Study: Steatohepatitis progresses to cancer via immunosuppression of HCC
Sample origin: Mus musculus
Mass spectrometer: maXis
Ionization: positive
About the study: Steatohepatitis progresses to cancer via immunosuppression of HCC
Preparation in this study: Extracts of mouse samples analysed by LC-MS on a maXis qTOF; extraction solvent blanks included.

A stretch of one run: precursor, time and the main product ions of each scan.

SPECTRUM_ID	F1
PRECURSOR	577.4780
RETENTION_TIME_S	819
mass/charge,Relative intensity
577.4760,100
575.4377,19
164.9197,18
538.3053,17
452.3564,16
321.2452,12
575.4827,12
342.3681,12
575.2988,10
575.3709,10
240.9736,10
512.5302,10
574.5350,9
341.3476,9
574.4865,9
350.2846,8
339.3462,7
334.2281,7
171.9841,7
278.2153,7
492.7347,6
241.9650,6

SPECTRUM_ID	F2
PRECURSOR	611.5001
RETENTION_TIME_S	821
mass/charge,Relative intensity
611.5007,100
263.1620,24
609.4881,17
370.2387,11
608.4171,9
511.4143,5
608.4902,5
264.1605,5
608.3761,4
608.6812,4
609.4280,4
404.2490,4
371.2380,3
609.3448,3
184.1421,3
286.1804,3
598.5126,3
609.6484,3
282.3131,3
454.5079,3
468.3603,3
307.2347,3

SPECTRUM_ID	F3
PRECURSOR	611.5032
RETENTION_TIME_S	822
mass/charge,Relative intensity
611.5034,100
609.4932,29
608.4196,21
263.1636,13
609.4324,9
370.2345,8
204.1051,5
330.2539,4
511.4104,4
608.5424,4
608.6660,3
443.3375,3
609.3507,3
609.3812,3
581.1679,3
608.5107,3
200.1421,3
235.0854,3
264.1707,3
479.2668,3
142.9361,3
447.2919,3

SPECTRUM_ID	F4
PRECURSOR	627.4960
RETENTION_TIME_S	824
mass/charge,Relative intensity
627.4990,100
625.5613,82
216.1415,45
625.4758,22
319.2275,18
560.4985,16
201.1168,13
217.1409,13
186.0935,12
625.3809,10
349.2703,9
218.1535,7
325.2161,7
202.1156,7
347.2595,6
624.4348,6
347.3148,5
345.2111,5
121.1040,5
217.1089,4
216.0453,4
248.1639,4

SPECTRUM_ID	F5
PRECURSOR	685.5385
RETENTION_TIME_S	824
mass/charge,Relative intensity
685.5414,100
101.0723,17
683.4656,10
445.3741,10
683.5677,8
263.1717,6
264.1732,6
682.5390,6
682.5677,5
585.4483,5
683.5230,5
586.4572,5
545.4188,5
621.4669,4
488.4122,4
124.0837,4
206.1456,4
282.2871,4
291.1684,4
261.2170,4
288.9145,4
300.1433,4

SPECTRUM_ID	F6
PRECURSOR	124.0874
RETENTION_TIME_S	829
mass/charge,Relative intensity
124.0879,100
107.0605,5

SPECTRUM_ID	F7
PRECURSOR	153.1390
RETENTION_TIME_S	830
mass/charge,Relative intensity
153.1412,100
111.0536,5

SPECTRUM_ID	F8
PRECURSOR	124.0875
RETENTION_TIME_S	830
mass/charge,Relative intensity
124.0877,100
83.0607,3

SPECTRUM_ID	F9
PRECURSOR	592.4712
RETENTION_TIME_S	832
mass/charge,Relative intensity
592.4730,100
590.4750,57
576.4429,41
577.4439,9
202.1215,8
590.4152,4
578.4498,4
188.1114,4
174.0923,4
548.4066,3
576.3763,3
589.5518,3

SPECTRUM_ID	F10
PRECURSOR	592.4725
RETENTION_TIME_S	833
mass/charge,Relative intensity
592.4731,100
590.4747,41
576.4403,39
577.4459,21
202.1241,10
217.1437,6
548.4124,6
578.4402,4
174.0952,3
589.5560,3
188.1067,3
589.4792,2
216.1422,2
164.9227,2
563.4319,2

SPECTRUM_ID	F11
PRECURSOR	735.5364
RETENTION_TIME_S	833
mass/charge,Relative intensity
735.5433,100
732.5883,5
164.9222,5
239.9065,5
733.5359,5
441.9772,4
497.3004,4
291.2279,4
335.1507,4
101.0688,4
401.1577,4
587.6987,4
364.2484,4
421.2483,4
479.3687,4
496.8258,4
133.0802,3
224.1458,3
308.2981,3
347.2733,3
525.4211,3
405.3116,3

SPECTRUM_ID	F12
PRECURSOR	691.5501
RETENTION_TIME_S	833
mass/charge,Relative intensity
691.5491,100
688.5735,19
415.2834,18
689.5737,10
370.9359,10
689.4534,7
375.2845,6
676.4395,5
689.1949,5
263.1357,5
299.2668,5
351.2232,5
360.2169,5
402.2609,4
380.0532,4
687.5457,4
117.9573,4
689.5300,4
191.1018,4
366.2794,4
603.5593,4
651.4537,4
